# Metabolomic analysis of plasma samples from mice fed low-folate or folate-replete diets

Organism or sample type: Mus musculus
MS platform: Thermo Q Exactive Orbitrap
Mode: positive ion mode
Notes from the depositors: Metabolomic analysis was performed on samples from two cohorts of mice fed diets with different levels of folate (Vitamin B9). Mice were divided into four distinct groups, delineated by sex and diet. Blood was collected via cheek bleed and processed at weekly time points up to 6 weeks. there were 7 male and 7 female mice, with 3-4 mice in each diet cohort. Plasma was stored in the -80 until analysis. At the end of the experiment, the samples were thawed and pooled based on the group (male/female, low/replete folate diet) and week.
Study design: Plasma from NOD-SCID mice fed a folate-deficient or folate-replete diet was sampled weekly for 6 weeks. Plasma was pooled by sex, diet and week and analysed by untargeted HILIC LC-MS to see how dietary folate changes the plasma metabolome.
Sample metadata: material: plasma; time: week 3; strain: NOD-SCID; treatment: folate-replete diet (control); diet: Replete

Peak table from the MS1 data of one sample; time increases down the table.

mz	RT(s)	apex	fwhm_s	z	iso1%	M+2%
235.913	1181	1.6e5	90	-	-	-
113.071	1181	9.8e4	108	-	-	-
173.137	1181	9.4e4	79	-	-	-
136.950	1181	7.2e4	62	-	-	-
158.081	1181	7.0e4	23	-	-	-
123.040	1183	1.7e5	81	-	-	-
109.101	1183	1.6e5	111	-	-	-
128.082	1183	8.2e4	29	-	-	-
406.202	1183	7.7e4	50	-	-	-
214.099	1184	3.4e5	83	-	-	-
194.118	1184	2.3e5	101	-	-	-
213.094	1184	2.1e5	73	-	-	-
296.926	1184	1.8e5	60	-	-	-
400.243	1184	1.4e5	86	-	-	-
199.181	1184	1.1e5	113	-	-	-
165.088	1185	8.8e4	70	-	-	-
212.109	1186	1.5e5	46	-	-	-
154.044	1186	1.1e5	106	-	-	-
126.055	1186	7.0e4	106	-	-	-
365.207	1188	1.7e5	89	-	-	-
274.944	1188	1.6e5	46	-	-	-
405.199	1190	3.2e5	58	-	-	-
233.968	1191	1.4e5	40	-	-	-
74.060	1191	1.0e5	111	-	-	-
119.090	1191	8.9e4	92	-	-	-
212.127	1191	7.9e4	81	-	-	-
235.080	1192	5.4e5	57	-	-	-
241.154	1192	1.5e5	86	-	-	-
438.841	1192	1.3e5	50	-	-	-
172.116	1192	1.3e5	108	-	-	-
197.017	1192	1.2e5	51	-	-	-
123.964	1192	1.0e5	114	-	-	-
304.899	1192	7.1e4	47	-	-	-
212.106	1194	3.6e5	83	-	-	-
452.880	1194	1.5e5	38	-	-	-
173.154	1194	1.4e5	115	-	-	-
212.011	1194	1.3e5	11	-	-	-
297.960	1194	1.2e5	47	-	-	-
120.024	1194	1.2e5	61	-	-	-
173.117	1194	1.1e5	89	-	-	-
462.146	1194	8.4e4	109	-	-	-
171.138	1194	7.9e4	104	-	-	-
87.044	1194	7.1e4	104	-	-	-
212.176	1195	1.4e5	70	-	-	-
86.060	1195	1.3e5	104	-	-	-
226.180	1195	8.0e4	88	-	-	-
256.984	1195	7.6e4	36	-	-	-
374.903	1196	3.4e5	47	-	-	-
375.937	1196	1.1e5	38	-	-	-
351.937	1197	1.8e5	36	-	-	-
198.001	1197	1.5e5	57	-	-	-
174.001	1197	8.6e4	53	-	-	-
212.113	1197	7.4e4	7	-	-	-
97.991	1198	1.2e5	78	-	-	-
352.921	1198	1.2e5	43	-	-	-
273.960	1198	8.9e4	45	-	-	-
1084.139	1629	8.0e4	1	-	-	-
1086.207	1630	9.0e4	2	-	-	-
1094.603	1630	7.2e4	2	-	-	-
1089.156	1638	8.6e4	1	-	-	-
1082.298	1639	7.8e4	1	-	-	-
1092.160	1640	7.9e4	4	-	-	-
1098.223	1648	7.9e4	1	-	-	-
1024.043	1648	7.7e4	3	-	-	-
1090.285	1649	1.0e5	2	-	-	-
1089.657	1649	4.1e5	9	1	16	-
1095.151	1649	1.0e5	1	-	-	-
1089.908	1649	2.5e5	5	-	-	-
1062.146	1649	7.4e4	1	-	-	-
1089.031	1650	1.2e5	2	-	-	-
1095.276	1650	9.0e4	2	-	-	-
1091.659	1650	3.4e5	9	-	-	-
1089.782	1650	3.1e5	7	-	-	-
1091.410	1650	2.7e5	5	-	-	-
1091.284	1650	1.6e5	5	1	108	-
1079.790	1650	1.4e5	2	-	-	-
1069.398	1650	1.0e5	2	-	-	-
1098.028	1650	7.6e4	8	-	-	-
1089.530	1651	4.3e5	5	-	-	-
1089.407	1651	4.1e5	9	-	-	-
1090.159	1651	1.4e5	3	-	-	-
1084.159	1651	1.2e5	1	-	-	-
1091.784	1651	3.3e5	9	2	68	-
1090.032	1651	1.5e5	5	-	-	-
1092.156	1651	2.5e5	3	-	-	-
1043.015	1651	1.3e5	1	-	-	-
1095.028	1651	1.1e5	2	-	-	-
1089.280	1651	3.1e5	10	-	-	-
1091.909	1652	3.1e5	14	1	30	-
1097.648	1652	1.1e5	1	-	-	-
1081.187	1652	9.4e4	2	-	-	-
1016.066	1652	7.4e4	2	-	-	-
1084.280	1652	7.1e4	2	-	-	-
1091.535	1652	3.8e5	11	-	-	-
1093.105	1652	8.5e4	2	-	-	-
1023.742	1652	7.7e4	3	-	-	-
1066.449	1653	8.1e4	2	-	-	-
1055.819	1653	7.4e4	2	-	-	-
1094.528	1653	9.1e4	1	-	-	-
1055.762	1653	8.4e4	2	-	-	-
1071.003	1653	1.0e5	2	-	-	-
1093.787	1653	9.4e4	4	-	-	-
1094.649	1653	7.2e4	9	-	-	-
1043.272	1653	9.0e4	2	-	-	-
1051.863	1653	7.9e4	1	-	-	-
1092.033	1654	3.7e5	6	-	-	-
1049.191	1654	8.9e4	2	-	-	-
1041.502	1654	7.8e4	3	-	-	-
1088.028	1654	7.7e4	2	-	-	-
1091.036	1654	1.1e5	5	-	-	-
1092.783	1654	9.8e4	5	-	-	-
1035.126	1654	8.7e4	1	-	-	-
1092.404	1654	2.4e5	2	-	-	-
1092.653	1654	1.3e5	9	-	-	-
1053.214	1654	9.9e4	2	-	-	-
1017.770	1654	9.9e4	1	-	-	-
1086.598	1654	7.8e4	2	-	-	-
1029.928	1654	7.7e4	2	-	-	-
1095.277	1654	7.3e4	3	-	-	-
1074.353	1654	7.1e4	3	-	-	-
1041.670	1654	7.0e4	2	-	-	-
1094.779	1654	1.2e5	1	-	-	-
1092.532	1655	1.5e5	3	-	-	-
1089.032	1655	1.1e5	6	-	-	-
1035.167	1655	1.0e5	3	-	-	-
1041.838	1655	9.7e4	5	-	-	-
1082.898	1655	9.3e4	2	-	-	-
1055.887	1655	7.1e4	3	-	-	-
1098.445	1655	8.3e4	2	-	-	-
1094.904	1655	1.6e5	2	-	-	-
1084.399	1656	1.2e5	1	-	-	-
1070.425	1656	9.7e4	2	-	-	-
1031.606	1656	8.8e4	2	-	-	-
1096.272	1656	1.1e5	1	-	-	-
1042.171	1656	7.3e4	6	-	-	-
1090.033	1656	1.6e5	4	-	-	-
1076.849	1656	1.1e5	2	-	-	-
1091.156	1656	1.1e5	11	-	-	-
1095.152	1656	1.3e5	2	-	-	-
1095.032	1656	9.6e4	4	-	-	-
1089.155	1657	2.3e5	9	-	-	-
1061.979	1657	7.4e4	3	-	-	-
1093.406	1657	7.6e4	2	-	-	-
1082.334	1657	9.2e4	3	-	-	-
1041.670	1657	7.4e4	3	3	130	-
1094.653	1658	7.4e4	3	-	-	-
1033.597	1658	1.1e5	2	-	-	-
1085.448	1658	1.1e5	3	-	-	-
1063.728	1658	7.6e4	2	-	-	-
1087.022	1661	7.6e4	2	-	-	-
1084.161	1663	8.1e4	1	-	-	-
1089.157	1666	9.2e4	2	-	-	-
1075.760	1666	7.3e4	3	-	-	-
1049.643	1669	7.2e4	1	-	-	-
1089.280	1675	7.4e4	2	-	-	-
1089.782	1678	9.5e4	2	-	-	-
1091.535	1678	8.6e4	3	-	-	-
1089.531	1684	7.7e4	5	-	-	-
1089.532	1708	7.2e4	1	-	-	-
1089.410	1717	7.1e4	2	-	-	-
